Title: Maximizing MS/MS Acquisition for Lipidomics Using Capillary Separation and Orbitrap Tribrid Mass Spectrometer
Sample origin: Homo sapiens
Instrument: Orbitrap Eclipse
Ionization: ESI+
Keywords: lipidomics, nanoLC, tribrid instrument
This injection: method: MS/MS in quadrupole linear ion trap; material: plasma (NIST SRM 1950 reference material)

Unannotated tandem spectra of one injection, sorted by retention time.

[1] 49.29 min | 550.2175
223.029 <6%>
226.059 <4%>
239.050 <6%>
240.221 <4%>
240.991 <8%>
356.652 <35%>
383.722 <4%>
384.757 <100%>
426.816 <58%>
468.874 <36%>
510.971 <19%>

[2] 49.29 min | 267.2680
56.953 <100%>
67.045 <15%>
69.058 <29%>
71.025 <25%>
81.014 <20%>
82.967 <15%>
95.002 <23%>
96.986 <19%>
98.981 <28%>
107.082 <14%>
109.026 <20%>
111.110 <14%>
121.116 <18%>
123.084 <18%>
148.968 <16%>
150.997 <26%>
165.022 <22%>
207.116 <15%>

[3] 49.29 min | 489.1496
74.002 <49%>
105.076 <100%>
123.043 <79%>
225.063 <13%>
253.042 <17%>
264.982 <15%>
306.770 <14%>
328.153 <16%>
356.082 <14%>
377.298 <20%>
400.661 <16%>
401.151 <28%>
411.103 <66%>
411.432 <47%>
419.047 <67%>
453.500 <13%>
454.531 <21%>
471.203 <19%>

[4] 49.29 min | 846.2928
85.043 <25%>
148.999 <29%>
167.080 <16%>
183.955 <44%>
220.935 <39%>
225.022 <63%>
227.137 <31%>
238.971 <100%>
286.341 <21%>
295.154 <75%>
298.715 <21%>
299.040 <86%>
369.060 <27%>
549.509 <24%>
575.736 <33%>
582.003 <18%>
592.263 <24%>
635.316 <23%>

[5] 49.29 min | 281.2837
54.978 <24%>
57.013 <83%>
72.960 <48%>
81.038 <26%>
83.071 <20%>
85.118 <18%>
91.001 <47%>
95.128 <35%>
97.118 <49%>
109.102 <45%>
123.137 <37%>
148.983 <30%>
150.052 <36%>
150.937 <36%>
221.024 <25%>
225.111 <19%>
264.910 <52%>
267.057 <100%>

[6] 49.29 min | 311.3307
56.980 <8%>
69.058 <5%>
73.056 <16%>
90.992 <13%>
221.078 <68%>
225.044 <38%>
227.155 <6%>
238.999 <100%>

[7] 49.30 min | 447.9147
72.954 <15%>
74.900 <15%>
91.075 <14%>
98.988 <100%>
102.097 <16%>
149.007 <16%>
149.960 <11%>
209.078 <26%>
210.959 <26%>
318.917 <16%>
320.810 <29%>
321.144 <13%>
326.847 <9%>
343.880 <14%>
359.933 <14%>
360.836 <13%>
362.096 <66%>
430.043 <11%>

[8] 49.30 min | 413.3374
56.929 <12%>
71.015 <11%>
85.004 <22%>
88.091 <12%>
101.068 <19%>
102.086 <100%>
111.095 <14%>
115.070 <8%>
123.040 <5%>
129.049 <26%>
138.968 <6%>
171.133 <5%>
238.022 <5%>
267.101 <8%>
301.250 <14%>
353.332 <5%>
356.967 <7%>
367.104 <8%>

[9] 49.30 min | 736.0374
74.046 <9%>
88.066 <17%>
102.088 <100%>
103.062 <4%>
356.713 <4%>
383.943 <5%>
401.764 <4%>
469.050 <5%>
473.543 <6%>
482.748 <7%>
509.977 <6%>
512.043 <5%>
524.758 <7%>
551.797 <4%>
552.115 <17%>
621.023 <8%>
657.913 <9%>

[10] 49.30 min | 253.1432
56.991 <86%>
66.992 <16%>
69.026 <34%>
81.083 <32%>
95.048 <40%>
97.014 <22%>
98.931 <84%>
109.095 <27%>
123.163 <44%>
140.989 <91%>
150.998 <24%>
178.975 <35%>
197.025 <100%>
211.038 <17%>
225.211 <18%>
228.850 <29%>
235.292 <18%>
253.147 <73%>

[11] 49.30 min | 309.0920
56.974 <9%>
58.914 <100%>
83.101 <4%>
117.022 <13%>
123.059 <33%>
212.847 <4%>

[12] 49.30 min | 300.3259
57.036 <96%>
70.999 <37%>
82.976 <26%>
84.031 <25%>
86.099 <45%>
88.103 <31%>
88.989 <27%>
96.129 <24%>
101.982 <44%>
111.006 <50%>
114.076 <29%>
132.981 <41%>
152.963 <29%>
167.051 <24%>
240.093 <100%>
247.102 <30%>
282.019 <43%>
283.982 <24%>

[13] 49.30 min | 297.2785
54.948 <39%>
56.949 <25%>
69.066 <9%>
71.066 <10%>
73.014 <22%>
81.017 <27%>
83.069 <11%>
85.020 <6%>
90.971 <19%>
93.095 <8%>
97.100 <8%>
224.977 <41%>
225.968 <13%>
227.047 <100%>
228.987 <12%>
279.137 <6%>
281.089 <15%>
282.972 <9%>

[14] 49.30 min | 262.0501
56.920 <22%>
81.000 <17%>
82.943 <15%>
92.968 <11%>
99.069 <100%>
120.892 <12%>
134.941 <14%>
149.135 <16%>
159.909 <25%>
161.959 <10%>
162.905 <10%>
172.995 <13%>
173.981 <14%>
177.841 <96%>
189.806 <10%>
216.019 <23%>
220.017 <19%>
244.076 <10%>

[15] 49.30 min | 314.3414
54.968 <80%>
57.023 <8%>
79.060 <6%>
81.028 <45%>
91.077 <74%>
92.023 <42%>
98.983 <10%>
148.931 <29%>
149.951 <24%>
153.151 <5%>
225.073 <100%>

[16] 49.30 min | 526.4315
71.076 <28%>
85.092 <15%>
89.035 <63%>
100.055 <100%>
102.030 <51%>
122.996 <26%>
133.042 <63%>
184.089 <28%>
189.201 <12%>
202.137 <32%>
325.891 <35%>
327.093 <38%>
345.078 <14%>
367.380 <18%>
375.907 <57%>
400.415 <14%>
422.166 <13%>
498.053 <17%>

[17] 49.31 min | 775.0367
184.013 <20%>
314.358 <100%>
355.967 <13%>
383.750 <36%>
398.961 <19%>
425.792 <45%>
467.776 <44%>
508.772 <15%>
510.026 <78%>
513.987 <28%>
541.719 <16%>
542.077 <20%>
551.713 <14%>
552.073 <13%>
563.790 <15%>
577.872 <15%>
604.898 <38%>
715.039 <46%>

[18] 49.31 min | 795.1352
102.132 <100%>
102.998 <7%>
184.015 <12%>
467.967 <4%>
482.825 <5%>
551.762 <8%>
552.067 <11%>
583.897 <15%>

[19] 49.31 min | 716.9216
384.656 <23%>
385.452 <20%>
385.761 <16%>
399.668 <15%>
400.653 <19%>
426.942 <16%>
427.863 <71%>
442.816 <24%>
469.761 <64%>
483.759 <21%>
485.049 <30%>
511.887 <100%>
515.849 <38%>
522.859 <34%>
543.957 <23%>
564.867 <23%>
579.926 <36%>
607.021 <40%>

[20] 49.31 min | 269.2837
54.923 <29%>
57.038 <5%>
69.010 <4%>
99.110 <100%>

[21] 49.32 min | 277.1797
56.974 <24%>
57.960 <15%>
111.012 <8%>
123.125 <11%>
137.108 <17%>
147.946 <9%>
161.890 <12%>
166.820 <9%>
175.952 <19%>
177.145 <11%>
178.978 <16%>
180.165 <9%>
220.229 <8%>
222.128 <24%>
234.946 <10%>
236.280 <100%>
260.785 <9%>
263.082 <10%>

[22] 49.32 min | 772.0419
148.897 <20%>
167.029 <42%>
183.961 <22%>
221.016 <80%>
225.014 <70%>
239.037 <100%>
281.071 <14%>
295.111 <51%>
298.795 <50%>
299.140 <56%>
369.094 <53%>
464.748 <19%>
510.672 <8%>
533.623 <8%>
538.888 <11%>
549.275 <11%>
606.804 <9%>
633.588 <12%>

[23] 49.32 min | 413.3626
56.944 <15%>
58.934 <14%>
71.098 <19%>
83.077 <10%>
87.057 <8%>
102.129 <100%>
111.018 <29%>
115.074 <9%>
123.071 <7%>
129.045 <9%>
165.118 <11%>
249.198 <9%>
295.097 <8%>
355.391 <11%>
355.711 <9%>
357.979 <18%>
371.023 <8%>
383.129 <8%>

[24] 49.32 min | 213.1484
54.921 <48%>
56.931 <30%>
67.065 <7%>
69.005 <100%>
72.908 <21%>
78.906 <7%>
82.993 <16%>
96.013 <8%>
97.085 <26%>
99.028 <92%>
111.096 <8%>
121.145 <11%>
126.055 <45%>
126.904 <9%>
141.000 <56%>
143.025 <6%>
170.813 <6%>
171.127 <8%>

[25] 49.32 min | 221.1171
58.926 <4%>
72.972 <86%>
74.030 <54%>
75.010 <5%>
87.077 <13%>
91.010 <100%>
92.029 <52%>
106.139 <6%>
109.095 <4%>
121.052 <4%>
180.116 <7%>
193.895 <5%>
204.098 <4%>
208.104 <6%>

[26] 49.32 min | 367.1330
58.996 <33%>
82.984 <4%>
85.031 <7%>
88.054 <11%>
101.092 <100%>
117.012 <4%>
146.113 <4%>
195.062 <6%>
197.045 <39%>
198.043 <56%>
252.294 <4%>
266.067 <7%>
350.363 <8%>
353.156 <4%>
354.211 <5%>

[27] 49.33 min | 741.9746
354.329 <7%>
382.707 <14%>
424.987 <7%>
439.931 <12%>
452.889 <32%>
466.895 <9%>
467.944 <7%>
468.512 <11%>
482.707 <12%>
494.795 <54%>
508.843 <7%>
509.812 <54%>
510.193 <14%>
510.522 <10%>
523.896 <7%>
536.965 <100%>
576.847 <8%>
618.873 <85%>

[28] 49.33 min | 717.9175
386.753 <65%>
427.822 <47%>
428.658 <48%>
442.868 <40%>
470.729 <52%>
471.089 <56%>
479.857 <38%>
484.672 <37%>
485.818 <47%>
495.895 <70%>
498.811 <35%>
512.654 <53%>
512.981 <46%>
516.844 <54%>
523.774 <100%>
566.042 <48%>
580.973 <97%>
607.937 <49%>

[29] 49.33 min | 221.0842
44.901 <4%>
73.036 <17%>
74.999 <7%>
91.006 <15%>
93.029 <10%>
107.072 <5%>
120.941 <5%>
148.989 <100%>
177.011 <6%>
209.002 <7%>

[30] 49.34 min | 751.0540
88.029 <100%>
89.044 <17%>
97.000 <6%>
211.240 <5%>
325.849 <7%>
385.076 <6%>
467.695 <4%>
510.921 <5%>
550.866 <5%>
565.864 <5%>
